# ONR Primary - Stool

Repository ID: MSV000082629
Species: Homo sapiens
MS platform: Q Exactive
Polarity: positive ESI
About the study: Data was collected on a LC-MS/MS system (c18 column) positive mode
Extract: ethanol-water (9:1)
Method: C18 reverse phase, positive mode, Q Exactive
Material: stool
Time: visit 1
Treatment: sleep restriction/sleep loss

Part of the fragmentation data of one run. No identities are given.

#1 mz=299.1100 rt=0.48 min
mass/charge,abundance
51.0713,2
58.0299,2
70.0654,2
124.0753,2
173.0122,4
191.0354,4
281.0982,3
299.1098,100

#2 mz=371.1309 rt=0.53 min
mass/charge,abundance
205.0471,100
206.0509,9
266.0759,67
267.0813,2
339.1050,50
371.1305,88

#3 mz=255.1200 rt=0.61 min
mass/charge,abundance
61.0613,3
70.0655,4
72.9373,3
77.9056,3
101.0597,3
137.0599,3
192.1029,3
198.1920,3
205.0225,3
237.0751,4
255.1197,100

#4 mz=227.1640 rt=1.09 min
mass/charge,abundance
70.0654,65
71.0496,49
99.0804,50
149.0595,84
152.0814,100
153.0547,62
154.9495,53
180.1132,79
181.0479,52

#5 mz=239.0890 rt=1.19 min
mass/charge,abundance
111.0916,6
179.0696,8
193.0864,5
221.0801,22
239.0888,100

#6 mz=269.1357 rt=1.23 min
mass/charge,abundance
171.0398,3
196.0383,3
245.0109,4
269.1352,100

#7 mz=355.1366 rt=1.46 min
mass/charge,abundance
81.0035,9
194.0210,9
250.0807,44
257.1689,11
355.1352,100

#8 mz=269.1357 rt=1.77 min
mass/charge,abundance
51.9063,4
74.0086,4
92.0826,5
251.1252,6
269.1351,100

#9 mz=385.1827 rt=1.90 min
mass/charge,abundance
161.1655,4
215.0323,6
367.2111,6
385.1799,100

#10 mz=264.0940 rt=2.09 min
mass/charge,abundance
55.0183,17
81.0336,100
82.0369,8
85.0284,4
120.0798,2
175.0752,3
188.0834,3
204.0779,10
205.0492,12
205.0845,3
219.0643,4
220.0732,12
221.0782,4
232.0725,7
233.0439,8
235.0963,11
248.0674,8
264.0940,34

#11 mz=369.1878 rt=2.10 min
mass/charge,abundance
82.0978,1
217.0101,2
321.1271,2
351.1792,2
369.1889,100

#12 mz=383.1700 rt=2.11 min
mass/charge,abundance
83.0911,3
97.0288,4
276.7813,3
289.8723,4
304.2977,3
369.7064,3
383.1667,100

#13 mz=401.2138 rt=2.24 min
mass/charge,abundance
53.0824,4
67.9227,5
104.1070,11
118.8707,6
146.8133,5
184.0737,12
319.1054,6
383.2034,12
401.2155,100

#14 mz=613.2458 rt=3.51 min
mass/charge,abundance
97.9628,4
123.0419,4
125.0208,47
153.0523,7
156.8544,5
181.0493,9
185.0426,5
199.0102,5
213.0724,19
339.1040,9
357.1156,33
371.9901,5
613.2470,100

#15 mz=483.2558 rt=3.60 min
mass/charge,abundance
93.0699,56
94.0385,49
109.1011,51
121.1018,60
123.0417,100
125.0961,51
133.0860,55
137.0596,85
155.1073,50
167.0694,82
240.1232,49
251.1231,87
267.1183,79
281.1365,66
367.1732,61
383.2013,52
425.2176,55
465.2446,76

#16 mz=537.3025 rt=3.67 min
mass/charge,abundance
51.0222,5
69.0338,9
89.0597,9
95.0493,11
107.0858,7
109.1013,11
123.0435,7
135.0807,6
137.0599,6
153.0548,6
163.0745,6
175.1114,6
279.9078,6
461.7135,7
525.6396,7
528.3466,7
537.3023,100

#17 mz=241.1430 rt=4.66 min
mass/charge,abundance
67.0546,15
69.0702,31
71.0494,14
79.0545,19
81.0699,40
93.0698,41
95.0856,21
97.0648,28
107.0855,19
121.1010,77
131.0851,30
139.1117,53
149.0959,31
167.1071,23
171.1167,12
203.1276,37
223.1311,18
241.1413,100

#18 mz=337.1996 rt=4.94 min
mass/charge,abundance
67.0546,21
71.0858,23
79.0543,23
81.0699,26
93.0697,37
95.0854,37
99.0804,26
105.0699,21
107.0855,42
123.0804,33
125.0959,31
135.0805,22
149.0958,26
167.0706,28
291.1936,26
301.1798,24
319.1897,30
337.1985,100

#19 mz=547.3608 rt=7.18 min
mass/charge,abundance
52.8999,6
57.0704,6
67.0545,10
81.0699,10
89.0599,12
93.0697,12
95.0853,12
97.0649,8
107.0853,13
123.0803,12
123.1172,8
125.0959,12
149.0960,8
177.1273,9
205.1228,8
303.3743,8
519.0861,8
547.3660,100

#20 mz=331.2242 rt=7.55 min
mass/charge,abundance
81.0700,5
331.2241,100

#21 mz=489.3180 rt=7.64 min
mass/charge,abundance
55.0548,5
67.0546,5
71.0491,6
90.9633,5
95.0859,8
107.0856,10
109.0639,5
121.1006,8
125.0960,9
127.1110,7
149.0962,6
155.1067,8
161.0956,18
171.1147,5
175.1130,6
175.1484,5
208.0065,5
489.3184,100

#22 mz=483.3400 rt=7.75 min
mass/charge,abundance
55.0549,6
57.0702,8
69.0703,7
81.0700,12
83.0857,9
95.0855,11
101.0589,7
107.0863,9
109.1012,13
143.0855,7
167.1066,11
187.0471,7
209.1180,9
227.8775,8
251.7332,7
293.2089,8
483.3451,100

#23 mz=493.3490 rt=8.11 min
mass/charge,abundance
107.0849,6
132.9261,7
245.3055,6
333.3878,6
400.4343,8
482.2303,8
493.3526,100

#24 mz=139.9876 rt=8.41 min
mass/charge,abundance
57.9352,17
72.9373,3
74.0966,4
98.9612,8
116.9718,100
139.9877,3

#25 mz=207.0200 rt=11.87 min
mass/charge,abundance
115.9640,100
116.9724,5
124.0868,3
133.9745,36
148.0867,4
156.9905,3
165.1135,6
165.9908,7
184.0014,12
